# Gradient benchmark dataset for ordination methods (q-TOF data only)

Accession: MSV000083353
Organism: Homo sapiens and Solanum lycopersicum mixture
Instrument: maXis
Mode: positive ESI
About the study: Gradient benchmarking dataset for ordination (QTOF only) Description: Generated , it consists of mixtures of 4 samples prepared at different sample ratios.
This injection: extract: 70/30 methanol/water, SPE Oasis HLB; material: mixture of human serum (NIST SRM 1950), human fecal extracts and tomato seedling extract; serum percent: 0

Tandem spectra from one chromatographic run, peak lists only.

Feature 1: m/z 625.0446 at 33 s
- top, >50%: 622.029
- high, 20-50%: 623.032
- mid, 5-20%: 540.006 / 477.990
- low, <5%: 558.016

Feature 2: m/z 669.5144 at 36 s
- top, >50%: 622.029
- high, 20-50%: 623.040 / 602.020
- mid, 5-20%: 624.034 / 603.040 / 540.000 / 413.975 / 351.961 / 92.007
- low, <5%: 373.966

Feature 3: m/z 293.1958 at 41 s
- top, >50%: 202.108 / 145.049
- high, 20-50%: 164.094 / 119.049 / 102.090
- mid, 5-20%: 147.042 / 146.055 / 123.114 / 123.042 / 95.089

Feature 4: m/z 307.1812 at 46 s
- top, >50%: 177.055 / 145.029
- high, 20-50%: 178.055
- mid, 5-20%: 307.182 / 305.152 / 226.892 / 202.108 / 147.037 / 146.034 / 117.034

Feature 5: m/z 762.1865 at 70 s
- top, >50%: 463.140
- high, 20-50%: 721.940
- mid, 5-20%: 739.963 / 677.972 / 602.019 / 464.138 / 463.083 / 347.073 / 331.096 / 303.053

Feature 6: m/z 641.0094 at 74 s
- top, >50%: 602.020
- high, 20-50%: 582.017
- mid, 5-20%: 641.000 / 619.961 / 603.029 / 538.005 / 518.010 / 414.971 / 340.222
- low, <5%: 479.992

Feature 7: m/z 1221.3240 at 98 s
- top, >50%: 303.050
- mid, 5-20%: 465.101 / 304.053

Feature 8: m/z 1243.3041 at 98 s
- top, >50%: 633.142
- high, 20-50%: 634.145
- mid, 5-20%: 635.140 / 629.053 / 303.048

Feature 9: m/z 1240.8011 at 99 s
- top, >50%: 633.143
- high, 20-50%: 634.144 / 303.050
- low, <5%: 649.117 / 331.102

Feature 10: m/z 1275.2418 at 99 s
- top, >50%: 658.005 / 519.022
- high, 20-50%: 665.078 / 659.009
- mid, 5-20%: 666.077 / 660.012 / 633.134 / 521.026 / 520.019 / 503.023

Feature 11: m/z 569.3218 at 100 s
- top, >50%: 569.314
- low, <5%: 566.328 / 490.003 / 164.117

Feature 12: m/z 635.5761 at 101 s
- top, >50%: 633.142 / 331.099
- high, 20-50%: 622.026 / 377.018 / 303.051
- mid, 5-20%: 623.038 / 395.027 / 332.111 / 325.030 / 324.024

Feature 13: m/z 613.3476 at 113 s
- top, >50%: 613.344
- high, 20-50%: 303.051
- mid, 5-20%: 304.049
- low, <5%: 558.017 / 394.971 / 319.191 / 264.081 / 85.029

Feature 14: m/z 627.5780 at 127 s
- top, >50%: 624.031 / 622.030
- high, 20-50%: 625.043 / 623.033 / 361.022 / 287.053
- mid, 5-20%: 343.010 / 219.014 / 201.008 / 161.018

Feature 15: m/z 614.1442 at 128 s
- top, >50%: 331.100 / 287.054
- high, 20-50%: 361.021 / 309.035 / 308.028 / 288.057
- mid, 5-20%: 379.030 / 347.066 / 219.015 / 203.022

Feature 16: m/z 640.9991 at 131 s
- top, >50%: 602.022
- high, 20-50%: 603.022
- mid, 5-20%: 640.992 / 622.019 / 601.948 / 582.007 / 539.996 / 517.996 / 339.229 / 290.933

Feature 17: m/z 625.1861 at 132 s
- top, >50%: 622.029
- high, 20-50%: 623.033
- mid, 5-20%: 540.006 / 477.989
- low, <5%: 558.017 / 541.008 / 475.995 / 393.971

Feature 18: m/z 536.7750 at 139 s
- top, >50%: 528.266 / 527.765
- high, 20-50%: 528.768
- mid, 5-20%: 529.268 / 414.337 / 112.076
- low, <5%: 415.341

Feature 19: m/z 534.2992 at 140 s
- top, >50%: 527.765
- high, 20-50%: 528.265 / 414.335 / 112.076
- mid, 5-20%: 528.768 / 457.209 / 415.344 / 255.213 / 161.133 / 145.048

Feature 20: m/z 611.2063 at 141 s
- top, >50%: 303.085
- high, 20-50%: 577.395 / 576.388 / 255.208 / 153.020
- mid, 5-20%: 435.275 / 304.088 / 263.055 / 256.217 / 177.053

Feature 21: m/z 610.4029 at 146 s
- top, >50%: 592.381 / 222.113
- high, 20-50%: 593.391 / 463.085 / 255.213
- mid, 5-20%: 610.395 / 427.281 / 301.072 / 293.182 / 223.116

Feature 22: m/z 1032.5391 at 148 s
- top, >50%: 1032.538
- mid, 5-20%: 622.022 / 243.088
- low, <5%: 1030.520 / 388.253

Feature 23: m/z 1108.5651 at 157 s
- top, >50%: 1108.560 / 1048.528
- high, 20-50%: 1049.528
- mid, 5-20%: 1090.589 / 1050.545 / 1030.541 / 325.108 / 273.219 / 255.212 / 163.061

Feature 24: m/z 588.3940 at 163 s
- top, >50%: 588.392
- high, 20-50%: 558.014
- mid, 5-20%: 586.368 / 571.379 / 570.382 / 559.030 / 253.194 / 157.095 / 147.119 / 140.106

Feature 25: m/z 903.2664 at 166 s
- top, >50%: 287.055 / 177.054
- high, 20-50%: 167.035
- mid, 5-20%: 901.490 / 900.498 / 291.086 / 288.061 / 245.079 / 97.028
- low, <5%: 255.208

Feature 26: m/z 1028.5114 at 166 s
- top, >50%: 1028.510
- mid, 5-20%: 622.020 / 273.222

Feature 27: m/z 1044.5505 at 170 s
- top, >50%: 1044.538
- mid, 5-20%: 1042.558 / 1030.510 / 1027.532 / 1026.529 / 603.074 / 435.271 / 255.213 / 140.106 / 136.109

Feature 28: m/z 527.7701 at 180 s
- top, >50%: 527.766
- high, 20-50%: 414.337 / 253.193
- mid, 5-20%: 519.265 / 479.132 / 415.342 / 157.109 / 147.118 / 133.099 / 127.040

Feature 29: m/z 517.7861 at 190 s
- top, >50%: 416.353
- high, 20-50%: 417.356
- mid, 5-20%: 273.222 / 255.211 / 161.133 / 145.050 / 127.040 / 115.040 / 97.029
- low, <5%: 398.342

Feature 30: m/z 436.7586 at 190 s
- top, >50%: 416.353
- high, 20-50%: 417.357
- mid, 5-20%: 398.342 / 273.221 / 255.212 / 161.133
- low, <5%: 418.358

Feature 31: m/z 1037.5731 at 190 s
- top, >50%: 1035.559 / 1034.556
- mid, 5-20%: 1037.564 / 416.353

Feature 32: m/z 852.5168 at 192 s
- top, >50%: 852.511
- mid, 5-20%: 850.496

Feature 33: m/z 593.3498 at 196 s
- top, >50%: 470.265 / 468.251 / 345.181
- high, 20-50%: 469.257 / 346.184 / 133.087
- mid, 5-20%: 471.267 / 344.176 / 343.168 / 177.114

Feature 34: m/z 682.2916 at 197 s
- top, >50%: 221.082
- high, 20-50%: 207.066
- mid, 5-20%: 682.288 / 623.211 / 222.085 / 179.070 / 147.044
- low, <5%: 208.068 / 177.055

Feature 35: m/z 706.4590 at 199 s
- top, >50%: 706.455
- mid, 5-20%: 704.446
- low, <5%: 704.251 / 643.999 / 622.028 / 602.032 / 400.117 / 399.115 / 337.205 / 175.139

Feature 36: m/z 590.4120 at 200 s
- top, >50%: 590.410 / 344.174 / 343.167
- mid, 5-20%: 572.389 / 470.272 / 469.261 / 468.248 / 439.188 / 345.180 / 336.173

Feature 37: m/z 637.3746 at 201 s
- top, >50%: 351.088 / 177.114 / 133.087
- high, 20-50%: 602.016 / 576.390 / 504.165 / 309.187 / 221.139 / 89.061
- mid, 5-20%: 283.183

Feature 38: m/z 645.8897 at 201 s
- top, >50%: 177.112 / 133.087
- high, 20-50%: 644.012 / 221.142 / 144.078 / 89.062
- mid, 5-20%: 283.174 / 178.118 / 134.092 / 117.092

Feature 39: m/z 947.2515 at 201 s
- top, >50%: 639.140
- high, 20-50%: 640.136 / 621.124 / 301.034 / 207.065
- mid, 5-20%: 641.143 / 485.076 / 479.099 / 371.041 / 303.086

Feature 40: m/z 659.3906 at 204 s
- top, >50%: 177.113 / 133.086
- high, 20-50%: 221.141 / 89.061
- mid, 5-20%: 613.342 / 602.030 / 569.316 / 166.088 / 144.078 / 134.093

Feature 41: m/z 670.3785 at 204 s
- top, >50%: 670.377
- mid, 5-20%: 177.114 / 133.085
- low, <5%: 667.873 / 667.365 / 602.024 / 221.139 / 188.107 / 166.091 / 144.079

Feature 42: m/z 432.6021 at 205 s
- top, >50%: 430.334
- high, 20-50%: 128.072
- mid, 5-20%: 430.264 / 412.357 / 273.221 / 255.210 / 161.132 / 156.105 / 140.107 / 133.089

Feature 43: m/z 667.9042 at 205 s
- top, >50%: 622.029 / 177.112 / 133.085
- high, 20-50%: 665.235 / 602.026 / 351.084 / 265.168 / 221.140 / 177.054 / 144.078

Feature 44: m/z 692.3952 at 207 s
- top, >50%: 692.390
- mid, 5-20%: 689.382 / 177.115 / 133.086
- low, <5%: 689.874 / 622.031 / 602.027 / 540.008 / 419.230 / 221.144

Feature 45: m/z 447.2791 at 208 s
- top, >50%: 430.335
- high, 20-50%: 431.337 / 128.072
- mid, 5-20%: 273.224 / 255.210 / 133.086
- low, <5%: 89.058

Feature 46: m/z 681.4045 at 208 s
- top, >50%: 177.112 / 133.087
- high, 20-50%: 89.061
- mid, 5-20%: 611.310 / 479.268 / 309.186 / 287.147 / 221.140 / 177.052 / 113.065

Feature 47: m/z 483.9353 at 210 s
- top, >50%: 482.257 / 277.096 / 251.080 / 233.069 / 177.113
- high, 20-50%: 483.930 / 481.924 / 207.056 / 163.027 / 133.086

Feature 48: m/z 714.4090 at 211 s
- top, >50%: 714.405
- mid, 5-20%: 177.113 / 144.079 / 134.089 / 133.085
- low, <5%: 711.901 / 711.417 / 221.140 / 188.105 / 166.088

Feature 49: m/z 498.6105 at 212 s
- top, >50%: 498.607 / 496.603 / 277.098 / 177.112
- high, 20-50%: 496.938 / 251.079 / 233.069 / 207.060 / 133.086
- mid, 5-20%: 321.124

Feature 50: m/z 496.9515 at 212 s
- top, >50%: 277.095 / 251.080 / 207.053 / 177.113 / 133.087
- high, 20-50%: 233.070 / 196.089 / 189.043 / 174.074 / 144.079

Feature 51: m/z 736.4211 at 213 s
- top, >50%: 736.418
- mid, 5-20%: 177.112 / 133.087
- low, <5%: 734.415 / 733.874 / 733.405 / 221.138 / 188.103 / 166.088 / 89.063

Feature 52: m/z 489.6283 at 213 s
- top, >50%: 472.343 / 177.114 / 133.087
- high, 20-50%: 277.098 / 251.084 / 221.139 / 174.072
- mid, 5-20%: 473.342 / 207.052 / 89.061

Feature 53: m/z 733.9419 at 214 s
- top, >50%: 177.113 / 133.087
- high, 20-50%: 622.026 / 188.105
- mid, 5-20%: 731.366 / 523.273 / 283.179 / 221.147 / 179.099 / 89.062

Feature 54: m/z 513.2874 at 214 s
- top, >50%: 513.283 / 511.612 / 511.280
- high, 20-50%: 277.098 / 251.080 / 177.113 / 144.077 / 133.087
- mid, 5-20%: 221.137 / 188.104

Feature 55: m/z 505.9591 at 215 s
- top, >50%: 177.113 / 133.087
- high, 20-50%: 221.142 / 144.078 / 89.061
- mid, 5-20%: 437.233 / 277.094 / 251.083 / 196.087 / 174.072

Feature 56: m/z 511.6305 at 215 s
- top, >50%: 277.094 / 177.113 / 133.086
- high, 20-50%: 251.083 / 233.071 / 221.141 / 207.054 / 166.093 / 144.078 / 89.061

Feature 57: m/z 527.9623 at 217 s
- top, >50%: 527.958
- high, 20-50%: 526.288 / 525.955 / 133.086
- mid, 5-20%: 251.082 / 233.069 / 221.137 / 177.111 / 166.091 / 144.077

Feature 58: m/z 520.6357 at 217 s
- top, >50%: 177.113 / 133.087
- high, 20-50%: 221.139 / 89.062
- mid, 5-20%: 481.266 / 349.179 / 218.101 / 207.057 / 188.105 / 144.076

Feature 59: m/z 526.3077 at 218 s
- top, >50%: 177.111 / 133.087
- high, 20-50%: 277.096 / 251.080 / 233.071 / 221.141 / 207.057 / 188.105
- mid, 5-20%: 210.115 / 89.063

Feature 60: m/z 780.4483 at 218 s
- top, >50%: 780.443
- high, 20-50%: 133.087
- mid, 5-20%: 622.044 / 309.195 / 283.178 / 221.139 / 188.105 / 177.109 / 144.076 / 89.062
